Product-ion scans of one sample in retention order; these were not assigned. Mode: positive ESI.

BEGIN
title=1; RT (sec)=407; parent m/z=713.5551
Peak: 157.1059 / 4,
Peak: 215.1490 / 3,
Peak: 273.1881 / 2,
Peak: 293.1283 / 2,
Peak: 295.2269 / 2,
Peak: 389.2517 / 2,
Peak: 709.5533 / 2,
Peak: 711.4953 / 2,
Peak: 711.5981 / 2,
Peak: 713.5537 / 100
END

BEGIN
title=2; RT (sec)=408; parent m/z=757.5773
Peak: 81.0253 / 4,
Peak: 117.0849 / 5,
Peak: 157.1106 / 4,
Peak: 409.2662 / 8,
Peak: 438.2885 / 7,
Peak: 495.3279 / 5,
Peak: 612.4244 / 5,
Peak: 754.5027 / 8,
Peak: 755.6194 / 5,
Peak: 757.5802 / 100
END

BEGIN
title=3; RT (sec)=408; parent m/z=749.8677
Peak: 99.0770 / 29,
Peak: 108.0855 / 35,
Peak: 115.0718 / 31,
Peak: 117.0891 / 60,
Peak: 137.1043 / 47,
Peak: 175.1319 / 51,
Peak: 195.1488 / 28,
Peak: 227.2039 / 100,
Peak: 233.1766 / 28,
Peak: 244.1692 / 51
END

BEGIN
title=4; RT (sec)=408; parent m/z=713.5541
Peak: 117.0881 / 4,
Peak: 228.2074 / 2,
Peak: 233.1737 / 3,
Peak: 323.2620 / 1,
Peak: 710.4607 / 1,
Peak: 710.6016 / 2,
Peak: 710.8051 / 2,
Peak: 711.1381 / 1,
Peak: 711.5275 / 2,
Peak: 713.5546 / 100
END

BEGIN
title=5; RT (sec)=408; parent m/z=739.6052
Peak: 87.0396 / 34,
Peak: 99.0754 / 30,
Peak: 101.0908 / 31,
Peak: 115.0713 / 29,
Peak: 117.0882 / 85,
Peak: 175.1318 / 100,
Peak: 255.2707 / 39,
Peak: 313.3099 / 47,
Peak: 679.5709 / 51,
Peak: 737.5911 / 29
END

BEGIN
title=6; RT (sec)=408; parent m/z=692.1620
Peak: 101.0943 / 18,
Peak: 117.0864 / 40,
Peak: 137.1037 / 17,
Peak: 175.1301 / 20,
Peak: 197.2287 / 19,
Peak: 227.1975 / 100,
Peak: 228.2031 / 22,
Peak: 255.2620 / 14,
Peak: 313.3102 / 22,
Peak: 679.5643 / 25
END

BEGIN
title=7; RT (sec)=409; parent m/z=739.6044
Peak: 108.0835 / 34,
Peak: 115.0727 / 41,
Peak: 117.0873 / 100,
Peak: 137.1047 / 37,
Peak: 175.1316 / 86,
Peak: 233.1727 / 35,
Peak: 255.2656 / 39,
Peak: 313.3057 / 47,
Peak: 314.3153 / 30,
Peak: 433.2971 / 36
END

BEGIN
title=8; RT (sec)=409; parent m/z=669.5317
Peak: 169.0373 / 3,
Peak: 325.1961 / 3,
Peak: 339.2341 / 5,
Peak: 353.2942 / 3,
Peak: 365.1300 / 4,
Peak: 415.2291 / 3,
Peak: 507.4271 / 3,
Peak: 508.4045 / 5,
Peak: 667.5217 / 3,
Peak: 669.5242 / 100
END

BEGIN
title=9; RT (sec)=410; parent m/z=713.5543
Peak: 117.0861 / 2,
Peak: 224.1724 / 2,
Peak: 227.2037 / 2,
Peak: 228.2064 / 2,
Peak: 323.2603 / 2,
Peak: 337.1033 / 2,
Peak: 710.4777 / 1,
Peak: 710.5931 / 2,
Peak: 711.5892 / 3,
Peak: 713.5525 / 100
END

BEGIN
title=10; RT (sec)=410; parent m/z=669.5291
Peak: 81.0251 / 2,
Peak: 137.1074 / 4,
Peak: 323.2505 / 2,
Peak: 325.2013 / 2,
Peak: 534.7677 / 2,
Peak: 584.5610 / 2,
Peak: 667.3622 / 2,
Peak: 667.4996 / 3,
Peak: 667.5363 / 4,
Peak: 669.5276 / 100
END

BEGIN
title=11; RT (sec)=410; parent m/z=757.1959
Peak: 99.0762 / 60,
Peak: 186.1198 / 47,
Peak: 213.1429 / 49,
Peak: 215.1429 / 100,
Peak: 247.8319 / 53,
Peak: 248.1650 / 43,
Peak: 325.2198 / 54,
Peak: 525.3553 / 49,
Peak: 754.6138 / 44,
Peak: 755.5796 / 62
END

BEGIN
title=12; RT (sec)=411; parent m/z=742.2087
Peak: 99.0775 / 40,
Peak: 117.0870 / 100,
Peak: 137.1080 / 25,
Peak: 157.1221 / 27,
Peak: 166.1247 / 23,
Peak: 175.1317 / 73,
Peak: 233.1761 / 57,
Peak: 255.2728 / 27,
Peak: 291.2090 / 19,
Peak: 349.2594 / 23
END

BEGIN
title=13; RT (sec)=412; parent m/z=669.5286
Peak: 227.1964 / 1,
Peak: 228.2037 / 2,
Peak: 339.2195 / 1,
Peak: 340.2144 / 1,
Peak: 341.2242 / 1,
Peak: 507.4080 / 1,
Peak: 567.3833 / 1,
Peak: 667.3577 / 1,
Peak: 667.4015 / 1,
Peak: 669.5269 / 100
END

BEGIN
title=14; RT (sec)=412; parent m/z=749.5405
Peak: 108.0828 / 74,
Peak: 117.0873 / 89,
Peak: 137.1046 / 57,
Peak: 166.1265 / 60,
Peak: 175.1318 / 100,
Peak: 186.1223 / 37,
Peak: 195.1449 / 43,
Peak: 215.1475 / 76,
Peak: 227.1980 / 58,
Peak: 233.1750 / 79
END

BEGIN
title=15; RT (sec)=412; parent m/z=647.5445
Peak: 95.0909 / 4,
Peak: 157.1229 / 4,
Peak: 175.1310 / 10,
Peak: 227.1976 / 78,
Peak: 228.1970 / 6,
Peak: 228.2221 / 6,
Peak: 292.2942 / 4,
Peak: 337.1073 / 100,
Peak: 338.1115 / 11,
Peak: 644.5404 / 4
END

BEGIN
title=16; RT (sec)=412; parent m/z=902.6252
Peak: 115.0700 / 7,
Peak: 159.1381 / 6,
Peak: 389.2470 / 6,
Peak: 679.4575 / 6,
Peak: 899.6379 / 10,
Peak: 899.6757 / 10,
Peak: 900.1406 / 14,
Peak: 900.6389 / 19,
Peak: 900.6873 / 8,
Peak: 902.6186 / 100
END

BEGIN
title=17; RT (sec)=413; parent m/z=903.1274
Peak: 186.1259 / 3,
Peak: 244.1645 / 5,
Peak: 302.2068 / 6,
Peak: 350.2638 / 4,
Peak: 737.5007 / 4,
Peak: 899.5723 / 4,
Peak: 900.1520 / 9,
Peak: 900.6611 / 7,
Peak: 901.6003 / 22,
Peak: 903.1228 / 100
END

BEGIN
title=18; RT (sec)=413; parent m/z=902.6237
Peak: 117.0871 / 4,
Peak: 157.1189 / 5,
Peak: 389.7774 / 3,
Peak: 563.3647 / 3,
Peak: 899.6376 / 4,
Peak: 899.6979 / 3,
Peak: 900.1345 / 11,
Peak: 900.2864 / 3,
Peak: 900.6540 / 10,
Peak: 902.6229 / 100
END

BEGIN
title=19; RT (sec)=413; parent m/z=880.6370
Peak: 87.0385 / 23,
Peak: 99.0752 / 35,
Peak: 101.0942 / 31,
Peak: 115.0709 / 31,
Peak: 117.0878 / 47,
Peak: 159.1328 / 36,
Peak: 175.1321 / 100,
Peak: 204.1551 / 23,
Peak: 233.1730 / 47,
Peak: 291.2161 / 30
END

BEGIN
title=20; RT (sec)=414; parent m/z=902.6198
Peak: 175.1328 / 2,
Peak: 186.1234 / 3,
Peak: 331.2067 / 2,
Peak: 447.2880 / 2,
Peak: 505.3416 / 3,
Peak: 679.4562 / 3,
Peak: 899.6785 / 2,
Peak: 900.1509 / 11,
Peak: 900.6447 / 14,
Peak: 902.6211 / 100
END

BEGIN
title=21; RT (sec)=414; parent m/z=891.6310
Peak: 117.0894 / 76,
Peak: 186.1211 / 100,
Peak: 206.1399 / 44,
Peak: 215.1453 / 78,
Peak: 244.1643 / 56,
Peak: 389.2564 / 46,
Peak: 447.2941 / 51,
Peak: 621.4230 / 53,
Peak: 888.1009 / 61,
Peak: 888.6006 / 49
END

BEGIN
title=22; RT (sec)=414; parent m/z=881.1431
Peak: 115.0713 / 34,
Peak: 117.0874 / 98,
Peak: 137.1059 / 58,
Peak: 157.1205 / 29,
Peak: 175.1314 / 100,
Peak: 204.1546 / 55,
Peak: 217.1030 / 32,
Peak: 233.1762 / 98,
Peak: 291.2165 / 68,
Peak: 349.2551 / 32
END

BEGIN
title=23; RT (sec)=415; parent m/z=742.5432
Peak: 87.0401 / 31,
Peak: 99.0780 / 19,
Peak: 108.0841 / 21,
Peak: 115.0730 / 26,
Peak: 117.0884 / 100,
Peak: 137.1020 / 28,
Peak: 157.1215 / 31,
Peak: 166.1270 / 20,
Peak: 175.1326 / 84,
Peak: 233.1751 / 48
END

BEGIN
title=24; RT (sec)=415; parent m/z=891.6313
Peak: 117.0874 / 86,
Peak: 175.1321 / 100,
Peak: 186.1225 / 60,
Peak: 215.1439 / 57,
Peak: 273.1859 / 79,
Peak: 331.2243 / 69,
Peak: 505.3355 / 96,
Peak: 679.4673 / 75,
Peak: 795.5432 / 63,
Peak: 888.0945 / 78
END

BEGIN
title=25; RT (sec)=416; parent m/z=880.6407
Peak: 101.0919 / 42,
Peak: 108.0820 / 30,
Peak: 117.0872 / 91,
Peak: 137.1015 / 39,
Peak: 166.1255 / 49,
Peak: 175.1309 / 74,
Peak: 217.1061 / 27,
Peak: 233.1745 / 100,
Peak: 262.1932 / 68,
Peak: 291.2155 / 48
END

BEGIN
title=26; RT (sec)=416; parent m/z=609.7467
Peak: 117.0868 / 19,
Peak: 233.1106 / 16,
Peak: 241.1185 / 15,
Peak: 273.2034 / 14,
Peak: 302.2017 / 15,
Peak: 341.3175 / 17,
Peak: 564.3514 / 15,
Peak: 592.5594 / 17,
Peak: 607.5830 / 14,
Peak: 609.7537 / 100
END

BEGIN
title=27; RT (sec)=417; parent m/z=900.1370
Peak: 117.0877 / 59,
Peak: 175.1331 / 31,
Peak: 186.1252 / 54,
Peak: 244.1622 / 32,
Peak: 505.3446 / 41,
Peak: 621.4197 / 27,
Peak: 679.4627 / 42,
Peak: 853.5802 / 31,
Peak: 898.1769 / 30,
Peak: 900.1445 / 100
END

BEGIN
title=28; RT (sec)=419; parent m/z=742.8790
Peak: 99.0770 / 20,
Peak: 101.0922 / 27,
Peak: 108.0821 / 52,
Peak: 115.0728 / 29,
Peak: 117.0885 / 100,
Peak: 166.1260 / 38,
Peak: 175.1310 / 77,
Peak: 204.1527 / 18,
Peak: 233.1764 / 61,
Peak: 349.2574 / 16
END

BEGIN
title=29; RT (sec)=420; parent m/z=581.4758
Peak: 223.0845 / 2,
Peak: 265.1389 / 2,
Peak: 310.3042 / 2,
Peak: 411.2894 / 2,
Peak: 422.3318 / 2,
Peak: 438.3061 / 2,
Peak: 558.0280 / 3,
Peak: 579.4545 / 2,
Peak: 579.4860 / 2,
Peak: 581.4768 / 100
END

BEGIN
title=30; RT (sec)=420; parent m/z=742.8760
Peak: 87.0404 / 24,
Peak: 108.0831 / 41,
Peak: 115.0719 / 18,
Peak: 117.0874 / 100,
Peak: 137.1028 / 21,
Peak: 166.1268 / 37,
Peak: 175.1321 / 87,
Peak: 204.1519 / 23,
Peak: 233.1744 / 43,
Peak: 291.2155 / 25
END

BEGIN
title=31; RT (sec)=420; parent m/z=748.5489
Peak: 101.0919 / 38,
Peak: 108.0827 / 90,
Peak: 117.0877 / 100,
Peak: 137.1046 / 48,
Peak: 166.1251 / 41,
Peak: 175.1326 / 73,
Peak: 195.1477 / 47,
Peak: 215.1473 / 42,
Peak: 233.1764 / 54,
Peak: 273.1975 / 50
END

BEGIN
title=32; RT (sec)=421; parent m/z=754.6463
Peak: 175.1297 / 36,
Peak: 233.1722 / 34,
Peak: 247.8302 / 28,
Peak: 313.3136 / 33,
Peak: 371.3541 / 38,
Peak: 409.2676 / 37,
Peak: 409.7740 / 32,
Peak: 438.2828 / 50,
Peak: 751.6146 / 42,
Peak: 754.6384 / 100
END

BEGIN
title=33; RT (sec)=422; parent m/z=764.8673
Peak: 108.0812 / 20,
Peak: 115.0717 / 27,
Peak: 117.0876 / 62,
Peak: 233.1714 / 26,
Peak: 407.3039 / 19,
Peak: 760.6104 / 22,
Peak: 761.6008 / 96,
Peak: 762.6055 / 30,
Peak: 762.8635 / 22,
Peak: 764.8577 / 100
END

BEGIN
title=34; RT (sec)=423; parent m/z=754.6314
Peak: 87.0403 / 72,
Peak: 186.1255 / 67,
Peak: 206.1404 / 100,
Peak: 215.1529 / 64,
Peak: 438.7834 / 82,
Peak: 447.2866 / 75,
Peak: 467.3145 / 64,
Peak: 525.3407 / 69,
Peak: 525.8497 / 68,
Peak: 603.3973 / 83
END

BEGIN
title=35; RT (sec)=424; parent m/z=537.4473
Peak: 159.0404 / 8,
Peak: 161.1360 / 9,
Peak: 282.2831 / 29,
Peak: 283.8181 / 9,
Peak: 299.3021 / 11,
Peak: 355.0739 / 9,
Peak: 489.8083 / 14,
Peak: 513.0105 / 12,
Peak: 535.3279 / 22,
Peak: 537.4515 / 100
END

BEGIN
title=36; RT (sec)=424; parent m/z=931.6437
Peak: 157.1005 / 7,
Peak: 234.1869 / 8,
Peak: 235.1645 / 7,
Peak: 302.7054 / 7,
Peak: 737.4858 / 9,
Peak: 737.5120 / 7,
Peak: 796.5727 / 7,
Peak: 853.5702 / 7,
Peak: 929.6725 / 14,
Peak: 931.6410 / 100
END

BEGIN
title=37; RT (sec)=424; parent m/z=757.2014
Peak: 157.1194 / 53,
Peak: 233.1717 / 53,
Peak: 247.8331 / 71,
Peak: 325.2188 / 74,
Peak: 380.2451 / 62,
Peak: 409.2682 / 63,
Peak: 438.2892 / 100,
Peak: 447.2939 / 49,
Peak: 467.3070 / 94,
Peak: 554.3690 / 63
END

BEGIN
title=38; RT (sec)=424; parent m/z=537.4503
Peak: 281.2958 / 5,
Peak: 282.2769 / 8,
Peak: 299.3050 / 12,
Peak: 307.1914 / 5,
Peak: 312.3621 / 5,
Peak: 337.1035 / 5,
Peak: 410.2200 / 6,
Peak: 489.8058 / 16,
Peak: 532.2369 / 6,
Peak: 537.4475 / 100
END

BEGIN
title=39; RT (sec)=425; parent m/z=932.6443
Peak: 117.0891 / 20,
Peak: 233.1779 / 9,
Peak: 380.2449 / 12,
Peak: 506.3412 / 9,
Peak: 679.4600 / 9,
Peak: 929.1771 / 14,
Peak: 929.6696 / 9,
Peak: 930.6395 / 40,
Peak: 931.1323 / 100,
Peak: 932.6401 / 61
END

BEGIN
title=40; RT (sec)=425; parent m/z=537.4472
Peak: 85.0503 / 3,
Peak: 168.0574 / 3,
Peak: 282.2751 / 6,
Peak: 283.2805 / 4,
Peak: 448.7304 / 4,
Peak: 471.0515 / 4,
Peak: 489.8014 / 12,
Peak: 514.8530 / 5,
Peak: 517.5464 / 4,
Peak: 537.4515 / 100
END

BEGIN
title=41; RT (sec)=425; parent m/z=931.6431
Peak: 171.9772 / 4,
Peak: 251.0400 / 4,
Peak: 328.0971 / 4,
Peak: 447.2940 / 5,
Peak: 885.0833 / 5,
Peak: 913.7012 / 5,
Peak: 928.6475 / 6,
Peak: 929.1568 / 9,
Peak: 929.6687 / 11,
Peak: 931.6459 / 100
END

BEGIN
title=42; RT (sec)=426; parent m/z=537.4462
Peak: 283.2677 / 5,
Peak: 284.2821 / 6,
Peak: 289.1290 / 5,
Peak: 296.3008 / 5,
Peak: 299.3034 / 4,
Peak: 381.7866 / 5,
Peak: 426.8152 / 5,
Peak: 471.7954 / 6,
Peak: 489.8126 / 11,
Peak: 537.4494 / 100
END

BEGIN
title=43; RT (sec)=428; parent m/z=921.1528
Peak: 186.1207 / 76,
Peak: 215.1434 / 100,
Peak: 244.1658 / 76,
Peak: 273.1875 / 76,
Peak: 302.2044 / 55,
Peak: 360.2527 / 55,
Peak: 447.2917 / 76,
Peak: 563.3762 / 71,
Peak: 737.4999 / 66,
Peak: 795.5483 / 63
END

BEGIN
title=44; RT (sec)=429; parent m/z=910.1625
Peak: 99.0770 / 47,
Peak: 108.0810 / 41,
Peak: 117.0870 / 88,
Peak: 137.1047 / 82,
Peak: 157.1221 / 32,
Peak: 166.1250 / 28,
Peak: 175.1312 / 100,
Peak: 233.1729 / 93,
Peak: 262.1930 / 39,
Peak: 291.2151 / 36
END

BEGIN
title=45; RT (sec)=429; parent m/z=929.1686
Peak: 87.0392 / 26,
Peak: 117.0845 / 21,
Peak: 159.1366 / 34,
Peak: 273.1844 / 28,
Peak: 371.0942 / 19,
Peak: 505.3267 / 35,
Peak: 621.4193 / 26,
Peak: 920.6577 / 22,
Peak: 926.6818 / 25,
Peak: 929.1705 / 100
END

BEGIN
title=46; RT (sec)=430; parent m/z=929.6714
Peak: 157.1034 / 19,
Peak: 186.1288 / 20,
Peak: 233.1837 / 14,
Peak: 389.2531 / 13,
Peak: 621.4410 / 14,
Peak: 737.5163 / 16,
Peak: 795.5462 / 26,
Peak: 912.6141 / 13,
Peak: 915.9393 / 14,
Peak: 929.6795 / 100
END

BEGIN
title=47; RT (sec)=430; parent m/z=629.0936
Peak: 157.1035 / 16,
Peak: 175.1317 / 23,
Peak: 204.0888 / 21,
Peak: 213.1199 / 23,
Peak: 262.1314 / 16,
Peak: 283.2524 / 17,
Peak: 409.7884 / 16,
Peak: 554.3686 / 18,
Peak: 626.5083 / 17,
Peak: 629.0986 / 100
END

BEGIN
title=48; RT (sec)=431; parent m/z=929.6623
Peak: 99.0766 / 100,
Peak: 157.1220 / 36,
Peak: 273.1914 / 40,
Peak: 447.2864 / 33,
Peak: 505.3343 / 73,
Peak: 621.4221 / 65,
Peak: 679.4783 / 33,
Peak: 737.4899 / 40,
Peak: 926.7055 / 34,
Peak: 929.6603 / 84
END

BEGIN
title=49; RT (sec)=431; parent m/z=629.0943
Peak: 99.0748 / 23,
Peak: 117.0879 / 24,
Peak: 175.0871 / 27,
Peak: 186.1496 / 15,
Peak: 273.1869 / 19,
Peak: 563.3793 / 19,
Peak: 621.4185 / 20,
Peak: 625.4977 / 19,
Peak: 626.5056 / 15,
Peak: 629.0994 / 100
END

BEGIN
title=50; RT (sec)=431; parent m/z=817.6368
Peak: 91.0486 / 5,
Peak: 156.9709 / 7,
Peak: 170.0497 / 6,
Peak: 205.0691 / 7,
Peak: 230.1504 / 5,
Peak: 349.2649 / 7,
Peak: 496.8073 / 6,
Peak: 764.5301 / 7,
Peak: 815.2308 / 5,
Peak: 817.6398 / 100
END

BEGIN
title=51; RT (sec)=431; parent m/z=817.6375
Peak: 175.1280 / 6,
Peak: 219.1109 / 5,
Peak: 251.0283 / 4,
Peak: 437.2719 / 5,
Peak: 503.4061 / 4,
Peak: 523.4056 / 5,
Peak: 574.8957 / 4,
Peak: 813.6742 / 4,
Peak: 814.6725 / 4,
Peak: 817.6387 / 100
END

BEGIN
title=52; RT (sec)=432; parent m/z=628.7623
Peak: 108.0822 / 11,
Peak: 213.1218 / 12,
Peak: 262.1381 / 12,
Peak: 319.1936 / 10,
Peak: 547.3709 / 9,
Peak: 554.8677 / 9,
Peak: 621.4052 / 9,
Peak: 625.5023 / 40,
Peak: 626.5132 / 15,
Peak: 628.7562 / 100
END

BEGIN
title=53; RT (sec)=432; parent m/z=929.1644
Peak: 157.1187 / 61,
Peak: 215.1490 / 47,
Peak: 356.0749 / 47,
Peak: 389.2585 / 55,
Peak: 505.3358 / 80,
Peak: 563.3736 / 100,
Peak: 621.4163 / 65,
Peak: 795.5499 / 68,
Peak: 927.2038 / 53,
Peak: 929.1644 / 84
END

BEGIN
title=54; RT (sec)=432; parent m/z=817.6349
Peak: 159.1381 / 4,
Peak: 186.1297 / 5,
Peak: 224.1722 / 3,
Peak: 300.2979 / 3,
Peak: 636.5895 / 3,
Peak: 813.6770 / 4,
Peak: 814.7120 / 3,
Peak: 815.6271 / 11,
Peak: 815.6880 / 4,
Peak: 817.6348 / 100
END

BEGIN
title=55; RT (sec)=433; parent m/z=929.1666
Peak: 99.0772 / 67,
Peak: 233.1771 / 40,
Peak: 302.2051 / 38,
Peak: 389.2532 / 45,
Peak: 447.3108 / 68,
Peak: 621.4092 / 47,
Peak: 737.4898 / 51,
Peak: 853.5792 / 100,
Peak: 921.6736 / 51,
Peak: 929.1755 / 87
END

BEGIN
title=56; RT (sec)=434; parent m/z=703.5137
Peak: 99.0739 / 13,
Peak: 108.0841 / 22,
Peak: 115.0709 / 19,
Peak: 117.0845 / 16,
Peak: 175.1353 / 51,
Peak: 204.1547 / 19,
Peak: 233.1763 / 26,
Peak: 365.1356 / 100,
Peak: 366.1434 / 15,
Peak: 700.6246 / 14
END

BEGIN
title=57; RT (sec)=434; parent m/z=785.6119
Peak: 115.0720 / 14,
Peak: 175.1316 / 16,
Peak: 177.1125 / 10,
Peak: 195.8031 / 10,
Peak: 231.1638 / 10,
Peak: 281.1956 / 12,
Peak: 783.5471 / 15,
Peak: 783.6413 / 12,
Peak: 783.8704 / 57,
Peak: 785.6075 / 100
END

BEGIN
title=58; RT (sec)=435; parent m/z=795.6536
Peak: 85.0944 / 35,
Peak: 117.0874 / 44,
Peak: 197.2252 / 32,
Peak: 255.2700 / 55,
Peak: 256.2687 / 21,
Peak: 313.3095 / 100,
Peak: 314.3186 / 27,
Peak: 371.3555 / 36,
Peak: 429.3740 / 15,
Peak: 447.2820 / 18
END

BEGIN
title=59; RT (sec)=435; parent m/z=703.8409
Peak: 108.0794 / 29,
Peak: 117.0898 / 32,
Peak: 137.1037 / 30,
Peak: 157.1215 / 10,
Peak: 175.1345 / 33,
Peak: 233.1736 / 18,
Peak: 365.1356 / 100,
Peak: 433.9802 / 9,
Peak: 439.3404 / 10,
Peak: 701.6047 / 12
END

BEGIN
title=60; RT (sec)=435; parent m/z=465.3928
Peak: 99.0390 / 9,
Peak: 195.1698 / 11,
Peak: 355.7955 / 9,
Peak: 385.2826 / 9,
Peak: 406.0439 / 12,
Peak: 428.3997 / 9,
Peak: 440.3168 / 10,
Peak: 441.3133 / 9,
Peak: 463.2187 / 13,
Peak: 465.3942 / 100
END

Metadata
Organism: Homo sapiens
Instrument: maXis
Study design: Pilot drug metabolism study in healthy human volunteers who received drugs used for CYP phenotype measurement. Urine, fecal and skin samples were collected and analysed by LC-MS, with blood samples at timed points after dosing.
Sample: material: skin; clinical group: healthy
Data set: DrugMetabolism
Repository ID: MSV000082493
